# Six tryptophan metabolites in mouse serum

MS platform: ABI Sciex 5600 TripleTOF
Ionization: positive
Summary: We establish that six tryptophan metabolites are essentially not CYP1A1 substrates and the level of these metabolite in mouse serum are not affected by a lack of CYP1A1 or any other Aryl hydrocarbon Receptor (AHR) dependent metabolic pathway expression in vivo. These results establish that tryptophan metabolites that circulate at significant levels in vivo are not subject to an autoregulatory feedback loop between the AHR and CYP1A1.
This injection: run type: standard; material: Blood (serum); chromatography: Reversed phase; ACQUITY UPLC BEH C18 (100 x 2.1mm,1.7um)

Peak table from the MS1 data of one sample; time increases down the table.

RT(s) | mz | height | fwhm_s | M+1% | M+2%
114 | 387.234 | 3.2e2 | 21 | - | -
114 | 126.969 | 3.0e2 | 24 | - | -
114 | 409.280 | 2.9e2 | 10 | - | -
114 | 358.202 | 2.5e2 | 10 | - | -
114 | 56.965 | 2.2e2 | 19 | - | -
114 | 304.893 | 2.0e2 | 12 | - | -
114 | 116.071 | 1.8e2 | 10 | - | -
114 | 371.314 | 1.6e2 | 10 | - | -
114 | 144.984 | 1.4e2 | 10 | - | -
114 | 230.890 | 1.3e2 | 45 | - | -
114 | 284.838 | 1.3e2 | 10 | - | -
114 | 219.175 | 1.1e2 | 14 | - | -
114 | 193.923 | 1.0e2 | 19 | - | -
114 | 374.224 | 9.6e1 | 29 | - | -
114 | 193.118 | 8.6e1 | 21 | - | -
114 | 218.929 | 7.4e1 | 14 | - | -
114 | 87.044 | 7.0e1 | 17 | - | -
114 | 330.197 | 6.8e1 | 24 | - | -
117 | 119.086 | 7.0e1 | 38 | - | -
117 | 177.948 | 6.9e1 | 14 | - | -
119 | 279.093 | 1.2e2 | 74 | - | -
121 | 155.002 | 1.8e2 | 14 | - | -
121 | 69.044 | 7.1e1 | 93 | - | -
124 | 447.295 | 2.4e2 | 21 | - | -
124 | 82.996 | 1.8e2 | 19 | - | -
124 | 310.848 | 1.3e2 | 12 | - | -
124 | 193.122 | 9.5e1 | 64 | - | -
124 | 181.926 | 7.5e1 | 21 | - | -
124 | 269.075 | 5.6e1 | 24 | - | -
124 | 125.060 | 3.8e1 | 17 | - | -
126 | 213.064 | 5.6e2 | 10 | - | -
126 | 431.259 | 3.2e2 | 12 | - | -
126 | 191.081 | 2.9e2 | 24 | - | -
126 | 148.933 | 2.4e2 | 10 | - | -
126 | 367.269 | 2.4e2 | 24 | 28 | -
126 | 327.181 | 2.0e2 | 14 | - | -
126 | 68.993 | 1.9e2 | 24 | - | -
126 | 337.222 | 1.6e2 | 64 | - | -
126 | 275.161 | 1.6e2 | 24 | - | -
126 | 336.130 | 1.3e2 | 19 | - | -
126 | 80.049 | 8.9e1 | 48 | - | -
126 | 81.937 | 8.5e1 | 36 | - | -
126 | 179.105 | 7.8e1 | 26 | - | -
126 | 243.883 | 7.3e1 | 24 | - | -
126 | 361.235 | 6.7e1 | 26 | - | -
126 | 83.996 | 6.1e1 | 26 | - | -
126 | 89.507 | 5.5e1 | 19 | - | -
126 | 239.161 | 5.4e1 | 31 | - | -
128 | 122.964 | 3.7e2 | 29 | - | -
128 | 445.120 | 2.0e2 | 21 | - | -
128 | 251.185 | 1.9e2 | 26 | - | -
128 | 296.861 | 1.7e2 | 17 | - | -
128 | 67.021 | 1.7e2 | 36 | - | -
128 | 519.140 | 1.6e2 | 10 | - | -
128 | 185.115 | 1.3e2 | 12 | - | -
128 | 185.921 | 9.5e1 | 21 | - | -
128 | 414.270 | 6.2e1 | 38 | - | -
128 | 124.073 | 6.2e1 | 31 | - | -
131 | 517.297 | 2.1e2 | 12 | - | -
131 | 371.203 | 1.4e2 | 24 | - | -
131 | 221.152 | 1.4e2 | 24 | - | -
131 | 313.905 | 1.2e2 | 26 | - | -
131 | 429.244 | 1.1e2 | 38 | - | -
131 | 279.097 | 1.1e2 | 29 | - | -
131 | 200.095 | 9.8e1 | 10 | - | -
131 | 178.123 | 9.3e1 | 17 | - | -
131 | 226.952 | 8.1e1 | 50 | - | -
131 | 139.110 | 7.5e1 | 64 | - | -
131 | 195.099 | 7.3e1 | 24 | - | -
131 | 185.924 | 7.1e1 | 69 | - | -
131 | 199.927 | 7.0e1 | 50 | - | -
133 | 271.116 | 9.1e1 | 48 | - | -
133 | 160.963 | 7.3e1 | 19 | - | -
133 | 119.088 | 6.3e1 | 21 | - | -
136 | 288.919 | 1.2e2 | 31 | - | -
136 | 177.946 | 1.1e2 | 14 | - | -
136 | 262.859 | 1.1e2 | 24 | - | -
136 | 115.962 | 1.0e2 | 10 | - | -
136 | 210.924 | 9.9e1 | 14 | - | -
136 | 196.913 | 9.6e1 | 17 | - | -
136 | 82.013 | 8.6e1 | 31 | - | -
136 | 73.532 | 5.2e1 | 26 | - | -
138 | 125.986 | 3.0e2 | 12 | - | -
138 | 201.073 | 1.9e2 | 10 | - | -
138 | 237.864 | 1.8e2 | 10 | - | -
138 | 69.011 | 1.6e2 | 59 | - | -
138 | 193.920 | 1.3e2 | 24 | - | -
138 | 108.961 | 1.2e2 | 24 | - | -
138 | 171.062 | 1.1e2 | 17 | - | -
138 | 161.012 | 1.1e2 | 59 | - | -
138 | 151.111 | 1.1e2 | 21 | - | -
138 | 118.940 | 7.6e1 | 24 | - | -
138 | 307.082 | 7.5e1 | 31 | - | -
138 | 459.258 | 6.9e1 | 14 | - | -
138 | 87.943 | 5.0e1 | 17 | - | -
138 | 262.911 | 3.8e1 | 17 | - | -
140 | 296.864 | 7.2e1 | 21 | - | -
140 | 95.973 | 4.6e1 | 17 | - | -
143 | 445.277 | 7.2e1 | 67 | - | -
143 | 91.013 | 5.0e1 | 55 | - | -
145 | 409.279 | 1.6e2 | 26 | - | -
145 | 489.302 | 1.4e2 | 29 | - | -
145 | 425.310 | 1.3e2 | 43 | - | -
147 | 75.026 | 9.9e2 | 10 | - | -
147 | 189.961 | 4.9e2 | 12 | - | -
147 | 191.105 | 1.5e2 | 57 | - | -
147 | 158.154 | 8.7e1 | 19 | - | -
147 | 185.985 | 7.7e1 | 14 | - | -
147 | 369.194 | 7.4e1 | 48 | - | -
150 | 223.988 | 1.7e2 | 19 | - | -
150 | 186.980 | 1.7e2 | 10 | - | -
150 | 176.985 | 1.5e2 | 14 | - | -
150 | 119.087 | 1.5e2 | 14 | - | -
150 | 353.866 | 1.3e2 | 10 | - | -
150 | 297.080 | 1.2e2 | 10 | - | -
150 | 121.064 | 1.0e2 | 21 | - | -
150 | 366.250 | 6.6e1 | 21 | - | -
152 | 459.254 | 9.8e1 | 40 | - | -
152 | 177.949 | 7.5e1 | 24 | - | -
155 | 163.075 | 1.3e2 | 52 | - | -
155 | 281.051 | 4.5e1 | 14 | - | -
157 | 218.926 | 6.5e1 | 21 | - | -
157 | 316.181 | 5.0e1 | 31 | - | -
157 | 94.965 | 5.0e1 | 12 | - | -
159 | 253.835 | 1.1e2 | 33 | - | -
159 | 275.160 | 1.0e2 | 19 | - | -
159 | 355.111 | 9.0e1 | 45 | - | -
159 | 115.938 | 8.1e1 | 29 | - | -
159 | 356.069 | 7.9e1 | 26 | - | -
159 | 155.068 | 7.6e1 | 48 | - | -
159 | 161.969 | 7.5e1 | 26 | - | -
159 | 315.143 | 4.7e1 | 14 | - | -
162 | 271.116 | 1.6e2 | 21 | - | -
162 | 261.127 | 1.6e2 | 17 | - | -
162 | 384.311 | 1.5e2 | 17 | - | -
162 | 327.178 | 1.5e2 | 12 | - | -
162 | 157.046 | 1.3e2 | 14 | - | -
162 | 279.160 | 1.3e2 | 26 | - | -
162 | 151.035 | 1.3e2 | 24 | - | -
162 | 213.922 | 1.3e2 | 19 | - | -
162 | 210.928 | 1.2e2 | 24 | - | -
162 | 230.889 | 1.1e2 | 14 | - | -
162 | 216.129 | 1.1e2 | 21 | - | -
162 | 258.252 | 1.0e2 | 57 | - | -
162 | 414.266 | 9.8e1 | 24 | - | -
162 | 171.099 | 8.4e1 | 17 | - | -
162 | 66.018 | 7.8e1 | 36 | - | -
162 | 123.043 | 7.8e1 | 57 | - | -
162 | 241.251 | 7.5e1 | 31 | - | -
162 | 241.071 | 7.5e1 | 33 | - | -
162 | 191.936 | 6.3e1 | 10 | - | -
162 | 121.028 | 6.3e1 | 33 | - | -
164 | 355.070 | 1.5e2 | 59 | - | -
164 | 312.833 | 8.0e1 | 24 | - | -
164 | 160.965 | 6.3e1 | 19 | - | -
166 | 408.786 | 9.6e1 | 24 | - | -
166 | 453.306 | 8.3e1 | 38 | - | -
166 | 144.959 | 7.7e1 | 31 | - | -
166 | 235.169 | 6.2e1 | 24 | - | -
166 | 157.966 | 6.1e1 | 31 | - | -
166 | 392.820 | 4.7e1 | 21 | - | -
169 | 392.814 | 8.6e1 | 19 | - | -
169 | 239.089 | 7.3e1 | 19 | - | -
169 | 382.789 | 6.0e1 | 21 | - | -
169 | 61.029 | 4.3e1 | 24 | - | -
171 | 249.184 | 1.8e2 | 36 | - | -
171 | 223.064 | 1.6e2 | 14 | - | -
171 | 417.245 | 1.4e2 | 90 | - | -
171 | 176.984 | 1.4e2 | 29 | - | -
171 | 219.898 | 1.2e2 | 36 | - | -
171 | 286.282 | 1.1e2 | 50 | - | -
171 | 247.893 | 1.0e2 | 38 | - | -
171 | 239.237 | 9.7e1 | 52 | - | -
171 | 271.264 | 9.3e1 | 38 | - | -
171 | 229.102 | 8.9e1 | 31 | - | -
171 | 146.936 | 8.7e1 | 45 | - | -
171 | 228.086 | 8.2e1 | 40 | - | -
171 | 302.165 | 8.2e1 | 14 | - | -
171 | 209.941 | 6.3e1 | 33 | - | -
171 | 145.034 | 5.3e1 | 74 | - | -
171 | 231.914 | 5.2e1 | 19 | - | -
171 | 167.105 | 3.6e1 | 14 | - | -
174 | 275.889 | 3.0e2 | 107 | - | -
174 | 163.076 | 2.4e2 | 36 | - | -
174 | 313.144 | 2.4e2 | 31 | - | -
174 | 246.863 | 2.0e2 | 12 | - | -
174 | 68.982 | 1.7e2 | 17 | - | -
174 | 395.265 | 1.6e2 | 29 | - | -
174 | 279.857 | 1.4e2 | 12 | - | -
174 | 191.939 | 1.3e2 | 10 | - | -
174 | 161.096 | 1.3e2 | 36 | - | -
174 | 141.071 | 1.1e2 | 12 | - | -
174 | 179.105 | 1.0e2 | 33 | - | -
174 | 169.049 | 9.8e1 | 17 | - | -
174 | 262.857 | 8.7e1 | 21 | - | -
174 | 91.053 | 7.7e1 | 86 | - | -
174 | 276.855 | 7.1e1 | 10 | - | -
174 | 446.120 | 6.8e1 | 36 | - | -
174 | 141.935 | 5.8e1 | 43 | - | -
174 | 137.059 | 5.7e1 | 24 | - | -
